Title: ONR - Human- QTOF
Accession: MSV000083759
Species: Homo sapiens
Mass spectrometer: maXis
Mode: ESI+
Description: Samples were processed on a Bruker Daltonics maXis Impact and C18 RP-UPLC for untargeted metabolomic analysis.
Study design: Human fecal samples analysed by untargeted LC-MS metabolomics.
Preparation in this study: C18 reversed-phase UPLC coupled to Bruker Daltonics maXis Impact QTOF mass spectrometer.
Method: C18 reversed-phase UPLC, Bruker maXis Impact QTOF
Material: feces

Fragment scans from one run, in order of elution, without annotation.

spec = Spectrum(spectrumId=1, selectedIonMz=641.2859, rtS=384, peak_mz=np.array([125.0959, 149.0963, 171.1026, 189.1130, 213.1115, 227.0608, 227.1276, 228.1326, 245.0711, 246.0716, 259.0794, 263.0799, 264.0857, 283.0929, 301.0937, 320.1129, 397.1520, 399.1676, 415.1663, 415.2351, 416.1635, 437.1927, 438.2039, 453.1790, 454.1819, 455.1835, 457.1730, 459.1815, 468.2155, 471.1888, 472.1958, 473.2009, 638.3224, 638.3776, 639.3406, 641.2847]), rel=np.array([3, 2, 3, 6, 3, 12, 70, 8, 18, 3, 2, 14, 3, 4, 8, 2, 4, 4, 7, 3, 2, 16, 5, 100, 21, 4, 3, 2, 3, 26, 16, 3, 3, 9, 14, 74]))

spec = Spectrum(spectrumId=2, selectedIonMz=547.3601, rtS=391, peak_mz=np.array([213.1168, 227.1251, 335.1870, 357.2053, 361.1714, 489.2595, 545.3418, 547.3594]), rel=np.array([4, 4, 3, 3, 3, 3, 36, 100]))

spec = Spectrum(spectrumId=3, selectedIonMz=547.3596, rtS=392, peak_mz=np.array([123.0415, 147.1149, 189.1116, 213.1143, 227.1270, 544.3387, 545.3455, 547.3604]), rel=np.array([5, 4, 3, 5, 6, 3, 27, 100]))

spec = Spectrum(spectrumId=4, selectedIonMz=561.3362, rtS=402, peak_mz=np.array([171.1009, 189.1136, 220.9354, 227.1243, 251.1324, 345.1993, 361.2262, 363.2076, 403.2556, 419.2419, 421.2577, 445.2536, 447.2781, 463.2705, 505.3092, 543.3236, 558.3075, 559.3223, 561.3416]), rel=np.array([11, 9, 6, 15, 6, 7, 7, 8, 6, 17, 13, 10, 17, 7, 17, 6, 10, 42, 100]))

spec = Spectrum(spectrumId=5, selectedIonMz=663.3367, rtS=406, peak_mz=np.array([122.1043, 125.0955, 171.1016, 209.1117, 211.0941, 227.1247, 249.1085, 307.1879, 335.1814, 437.2137, 475.2327, 476.2288, 622.0234, 659.3915, 660.3853, 661.3871, 663.3354]), rel=np.array([2, 2, 2, 2, 4, 7, 15, 2, 2, 9, 19, 3, 5, 2, 2, 5, 100]))

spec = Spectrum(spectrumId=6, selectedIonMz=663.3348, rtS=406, peak_mz=np.array([99.0823, 109.1018, 135.1149, 139.1136, 141.0885, 153.0886, 163.1097, 211.0904, 227.1282, 249.1092, 250.1110, 373.2220, 437.2118, 438.2166, 475.2279, 476.2336, 603.3472, 622.0281, 660.3716, 661.3795, 663.3358]), rel=np.array([2, 4, 2, 2, 2, 2, 2, 3, 8, 26, 3, 2, 9, 3, 15, 7, 2, 6, 3, 9, 100]))

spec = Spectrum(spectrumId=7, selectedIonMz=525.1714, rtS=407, peak_mz=np.array([109.0999, 151.1112, 161.0946, 179.1018, 195.1000, 221.1168, 323.1578, 522.3240, 523.3193, 525.1736]), rel=np.array([4, 6, 7, 7, 5, 4, 7, 6, 31, 100]))

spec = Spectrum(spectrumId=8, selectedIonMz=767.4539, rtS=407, peak_mz=np.array([121.0996, 227.1252, 353.2361, 429.2617, 437.2148, 439.2203, 579.3528, 580.3580, 631.3044, 764.4352, 765.4354, 767.4553]), rel=np.array([3, 5, 7, 2, 7, 2, 10, 7, 2, 6, 13, 100]))

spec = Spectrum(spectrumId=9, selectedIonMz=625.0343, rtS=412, peak_mz=np.array([393.9705, 475.9946, 477.9890, 540.0064, 558.0175, 622.0291, 623.0322]), rel=np.array([2, 3, 4, 11, 4, 100, 17]))

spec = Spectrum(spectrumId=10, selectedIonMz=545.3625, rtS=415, peak_mz=np.array([111.0793, 125.0946, 140.0699, 155.1075, 159.1152, 319.1878, 371.1746, 374.2373, 429.2644, 447.2756, 503.3121, 543.3310, 545.3637]), rel=np.array([6, 6, 5, 7, 6, 6, 6, 5, 6, 6, 5, 13, 100]))

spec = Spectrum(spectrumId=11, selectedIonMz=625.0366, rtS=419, peak_mz=np.array([393.9707, 455.9871, 475.9932, 477.9894, 540.0067, 558.0163, 622.0287, 623.0320]), rel=np.array([2, 2, 3, 4, 11, 4, 100, 17]))

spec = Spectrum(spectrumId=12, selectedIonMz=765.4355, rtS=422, peak_mz=np.array([151.0786, 189.1154, 351.2119, 415.2363, 437.2082, 521.2523, 577.3311, 578.3402, 579.3228, 744.4397, 762.4018, 763.4222, 765.4378]), rel=np.array([3, 4, 7, 4, 5, 3, 7, 5, 3, 3, 5, 18, 100]))

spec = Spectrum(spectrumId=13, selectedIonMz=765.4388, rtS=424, peak_mz=np.array([125.0946, 155.1061, 189.1140, 227.1267, 245.1446, 351.2213, 397.2354, 415.2323, 437.2169, 575.3234, 577.3384, 578.3013, 578.3414, 762.3690, 762.4233, 763.4277, 765.4388]), rel=np.array([6, 4, 5, 11, 3, 3, 3, 3, 8, 3, 7, 4, 6, 4, 3, 15, 100]))

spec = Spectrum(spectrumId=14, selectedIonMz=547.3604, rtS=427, peak_mz=np.array([125.0947, 163.1076, 189.1118, 191.1067, 227.1266, 245.1362, 429.2584, 433.2562, 445.2875, 545.3443, 547.3613]), rel=np.array([6, 5, 6, 6, 11, 7, 6, 6, 6, 40, 100]))

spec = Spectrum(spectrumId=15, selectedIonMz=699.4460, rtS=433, peak_mz=np.array([93.0665, 95.0850, 97.1010, 123.1192, 125.0977, 127.1117, 147.1156, 153.0902, 211.0916, 227.1287, 291.1978, 293.2039, 362.8696, 413.1911, 441.3560, 644.0084, 696.3690, 696.4089, 697.4151, 699.4442]), rel=np.array([2, 2, 2, 2, 3, 3, 2, 2, 3, 3, 3, 2, 2, 2, 3, 2, 2, 5, 11, 100]))

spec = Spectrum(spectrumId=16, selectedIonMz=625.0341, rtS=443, peak_mz=np.array([393.9709, 455.9864, 475.9943, 477.9891, 540.0057, 558.0156, 622.0285, 623.0316, 625.0333]), rel=np.array([2, 2, 2, 4, 11, 3, 100, 18, 2]))

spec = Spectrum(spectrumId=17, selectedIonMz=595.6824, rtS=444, peak_mz=np.array([89.0593, 109.0995, 133.0851, 144.0768, 147.0786, 155.1011, 165.0933, 184.0753, 188.1040, 233.0778, 247.2025, 365.1410, 375.1980, 407.1985, 433.9047, 451.2305, 495.2593, 551.3261, 551.6506, 551.9858, 590.8122, 592.4003, 593.3409, 593.3962, 593.6757, 594.0096, 595.6829]), rel=np.array([3, 1, 4, 3, 2, 2, 2, 1, 1, 1, 1, 2, 1, 1, 1, 2, 1, 3, 2, 1, 1, 2, 5, 3, 5, 3, 100]))

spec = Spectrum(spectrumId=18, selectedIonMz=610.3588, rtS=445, peak_mz=np.array([89.0599, 125.0977, 133.0848, 166.0898, 188.1032, 243.1194, 247.2065, 339.1877, 365.1369, 407.2010, 439.2285, 495.2562, 565.9954, 566.3283, 595.3389, 607.3447, 607.3891, 608.0142, 608.3530, 608.6816, 610.3566]), rel=np.array([4, 2, 2, 2, 3, 3, 2, 2, 3, 2, 2, 3, 6, 6, 2, 4, 4, 2, 6, 3, 100]))

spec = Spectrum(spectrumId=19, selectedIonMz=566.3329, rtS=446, peak_mz=np.array([89.0577, 91.0559, 135.1181, 155.1058, 165.0863, 166.0897, 167.1072, 197.0772, 227.1276, 247.2103, 279.1902, 291.2261, 303.1420, 309.1009, 363.1709, 379.2105, 447.2711, 451.2297, 493.2602, 495.2581, 522.2966, 563.3664, 563.9908, 564.3260, 564.3571, 564.6544, 566.3293]), rel=np.array([3, 2, 2, 2, 3, 3, 3, 2, 3, 3, 2, 3, 2, 2, 3, 3, 3, 2, 2, 3, 2, 12, 9, 10, 7, 3, 100]))

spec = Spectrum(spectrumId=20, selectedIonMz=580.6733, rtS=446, peak_mz=np.array([102.0655, 109.1042, 131.0829, 140.0746, 144.0758, 149.0946, 150.0695, 177.1154, 245.1210, 287.1433, 291.1512, 433.2577, 495.2523, 536.6516, 536.9820, 577.2464, 577.3339, 578.3268, 578.6611, 579.0033, 580.6711]), rel=np.array([3, 3, 3, 3, 5, 3, 3, 4, 3, 3, 3, 5, 4, 6, 5, 3, 8, 6, 7, 8, 100]))

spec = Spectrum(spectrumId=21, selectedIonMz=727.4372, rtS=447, peak_mz=np.array([80.0545, 89.0585, 111.0412, 117.0905, 121.0651, 125.0958, 127.0711, 132.0781, 133.0861, 143.1055, 147.0812, 155.1049, 171.1001, 177.1170, 189.1150, 193.1228, 209.1217, 213.1136, 221.1326, 227.1268, 245.1367, 247.2069, 271.1570, 289.2528, 291.2281, 397.2192, 415.2302, 451.2296, 495.2575, 537.3494, 662.4103, 709.4666, 724.4247, 724.9332, 725.4379, 727.4352]), rel=np.array([1, 2, 1, 1, 2, 1, 1, 1, 2, 1, 1, 1, 2, 1, 1, 1, 1, 1, 1, 3, 1, 2, 1, 1, 1, 2, 1, 1, 1, 1, 1, 1, 2, 2, 2, 100]))

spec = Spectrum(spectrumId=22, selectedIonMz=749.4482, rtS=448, peak_mz=np.array([121.0641, 133.0854, 165.0891, 177.1143, 189.1136, 221.1381, 227.1282, 228.1315, 232.1275, 237.1108, 247.2058, 289.1826, 291.2345, 397.2156, 421.2266, 451.2269, 465.2422, 551.3174, 683.4090, 683.9167, 707.4359, 746.4104, 746.4445, 746.9363, 747.3927, 747.4271, 749.4484]), rel=np.array([1, 3, 2, 1, 1, 1, 2, 1, 1, 1, 2, 1, 1, 1, 1, 1, 1, 1, 1, 1, 1, 1, 1, 2, 3, 3, 100]))

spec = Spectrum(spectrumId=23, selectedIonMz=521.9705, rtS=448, peak_mz=np.array([107.0863, 139.0755, 165.0880, 193.1193, 249.1454, 287.1464, 363.1776, 505.3121, 519.3297, 519.9581, 520.2959, 520.3407, 521.9697]), rel=np.array([5, 5, 4, 6, 7, 5, 5, 5, 17, 6, 14, 9, 100]))

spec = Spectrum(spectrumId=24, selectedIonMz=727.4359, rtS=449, peak_mz=np.array([89.0590, 99.0427, 102.0666, 133.0860, 135.0803, 153.0907, 171.1021, 177.1073, 189.1114, 209.1140, 210.1201, 227.1258, 247.2069, 278.9990, 407.2456, 537.3386, 661.3990, 661.8952, 669.3745, 689.3513, 724.4202, 725.3453, 725.4075, 725.4494, 727.4346]), rel=np.array([1, 1, 1, 2, 2, 1, 1, 2, 2, 1, 1, 3, 1, 1, 1, 1, 2, 2, 1, 1, 4, 1, 4, 6, 100]))

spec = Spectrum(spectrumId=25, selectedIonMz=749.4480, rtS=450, peak_mz=np.array([165.0912, 167.1064, 171.1021, 227.1290, 251.2010, 275.1924, 451.2303, 561.3435, 563.3143, 683.9070, 691.9033, 746.4313, 747.4471, 749.4475]), rel=np.array([3, 2, 2, 6, 2, 2, 2, 2, 2, 2, 2, 4, 9, 100]))

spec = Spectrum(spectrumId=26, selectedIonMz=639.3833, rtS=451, peak_mz=np.array([89.0587, 121.0661, 133.0868, 140.0668, 177.1115, 193.1210, 227.1266, 292.1550, 449.2491, 636.3601, 636.4265, 636.8845, 637.3547, 639.3829]), rel=np.array([2, 3, 1, 1, 1, 1, 2, 1, 2, 4, 2, 2, 4, 100]))

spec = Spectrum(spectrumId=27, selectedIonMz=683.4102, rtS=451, peak_mz=np.array([149.0974, 155.1444, 227.1262, 341.3041, 389.2191, 635.3495, 680.4000, 680.4630, 680.9142, 681.3918, 681.4324, 683.4090]), rel=np.array([3, 2, 4, 2, 2, 2, 5, 2, 2, 9, 10, 100]))

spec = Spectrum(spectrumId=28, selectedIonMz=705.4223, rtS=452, peak_mz=np.array([125.0978, 133.0850, 135.0797, 184.0683, 221.1404, 226.9537, 227.1242, 228.1299, 247.2006, 639.8793, 644.0123, 669.3990, 702.4655, 703.4092, 705.4189]), rel=np.array([3, 5, 3, 3, 2, 2, 6, 3, 2, 2, 5, 2, 3, 8, 100]))

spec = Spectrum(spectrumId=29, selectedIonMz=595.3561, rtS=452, peak_mz=np.array([167.0705, 227.1957, 247.2025, 279.1813, 515.2891, 592.3544, 592.8505, 593.3584, 595.3553]), rel=np.array([2, 2, 2, 2, 2, 4, 3, 8, 100]))

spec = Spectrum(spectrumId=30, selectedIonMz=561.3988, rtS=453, peak_mz=np.array([97.1002, 123.0427, 125.0952, 126.0980, 127.1090, 171.1004, 189.1122, 191.0982, 227.1285, 228.1298, 235.1389, 245.1402, 251.1690, 283.2232, 353.2366, 371.2442, 372.2549, 385.1738, 397.2240, 541.3329, 545.3351, 559.3267, 561.3964]), rel=np.array([1, 1, 4, 3, 2, 8, 4, 1, 12, 1, 1, 2, 1, 1, 1, 12, 2, 1, 5, 4, 1, 4, 100]))

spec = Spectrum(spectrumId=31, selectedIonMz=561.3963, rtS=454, peak_mz=np.array([83.0838, 97.1011, 125.0964, 126.0997, 127.1105, 143.1057, 153.0904, 154.0978, 171.1004, 172.1035, 175.1430, 189.1131, 201.1474, 227.1272, 228.1297, 233.0679, 245.1341, 353.2340, 371.2442, 372.2473, 397.2217, 405.2281, 407.2043, 415.2331, 421.2600, 529.3205, 541.3341, 558.3132, 559.3207, 559.3938, 561.3972]), rel=np.array([2, 4, 9, 1, 3, 1, 3, 1, 12, 1, 1, 7, 1, 24, 2, 1, 1, 2, 13, 4, 7, 1, 1, 5, 1, 1, 4, 1, 3, 1, 100]))

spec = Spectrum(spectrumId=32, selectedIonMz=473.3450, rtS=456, peak_mz=np.array([225.0825, 259.0841, 471.2753, 471.3320, 473.3443]), rel=np.array([3, 2, 3, 4, 100]))

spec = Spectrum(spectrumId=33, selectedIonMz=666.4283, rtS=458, peak_mz=np.array([111.0809, 121.0997, 127.0740, 155.1069, 184.0729, 185.0785, 207.1434, 227.1323, 261.1564, 299.1252, 335.2214, 349.2151, 463.2974, 662.8915, 663.3318, 663.4214, 663.4543, 664.3748, 664.4276, 666.4184]), rel=np.array([5, 6, 4, 5, 96, 4, 4, 5, 5, 4, 4, 5, 5, 4, 8, 16, 16, 7, 12, 100]))

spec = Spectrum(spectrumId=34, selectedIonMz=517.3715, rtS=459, peak_mz=np.array([125.0930, 135.0813, 245.1374, 385.1820, 515.2938, 515.3392, 517.3722]), rel=np.array([4, 3, 5, 3, 2, 5, 100]))

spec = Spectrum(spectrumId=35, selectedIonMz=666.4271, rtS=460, peak_mz=np.array([125.0971, 184.0724, 185.0755, 189.1147, 385.1831, 477.2819, 622.0312, 623.0275, 663.3789, 663.4586, 664.4122, 664.4722, 666.4183]), rel=np.array([7, 100, 7, 5, 6, 9, 10, 6, 16, 52, 13, 22, 92]))

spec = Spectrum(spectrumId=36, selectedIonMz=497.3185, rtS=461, peak_mz=np.array([415.1856, 494.3132, 495.3231, 497.3176]), rel=np.array([5, 9, 8, 100]))

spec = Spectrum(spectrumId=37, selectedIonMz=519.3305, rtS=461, peak_mz=np.array([109.1012, 125.0937, 195.0991, 249.1492, 433.2227, 516.2596, 516.3207, 517.3698, 519.3325]), rel=np.array([5, 5, 4, 4, 4, 3, 6, 100, 76]))

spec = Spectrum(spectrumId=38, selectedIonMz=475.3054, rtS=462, peak_mz=np.array([133.0855, 133.1026, 473.2878, 473.3447, 475.3053]), rel=np.array([4, 6, 6, 100, 62]))

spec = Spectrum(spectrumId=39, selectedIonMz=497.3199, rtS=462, peak_mz=np.array([494.3506, 495.3234, 497.3192]), rel=np.array([4, 6, 100]))

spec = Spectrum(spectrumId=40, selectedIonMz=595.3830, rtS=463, peak_mz=np.array([147.1168, 151.1122, 167.1052, 262.9219, 309.1740, 333.1683, 407.1982, 407.2908, 563.8691, 592.3417, 592.3937, 593.3655, 595.3801]), rel=np.array([3, 4, 3, 3, 3, 4, 3, 3, 3, 4, 5, 15, 100]))
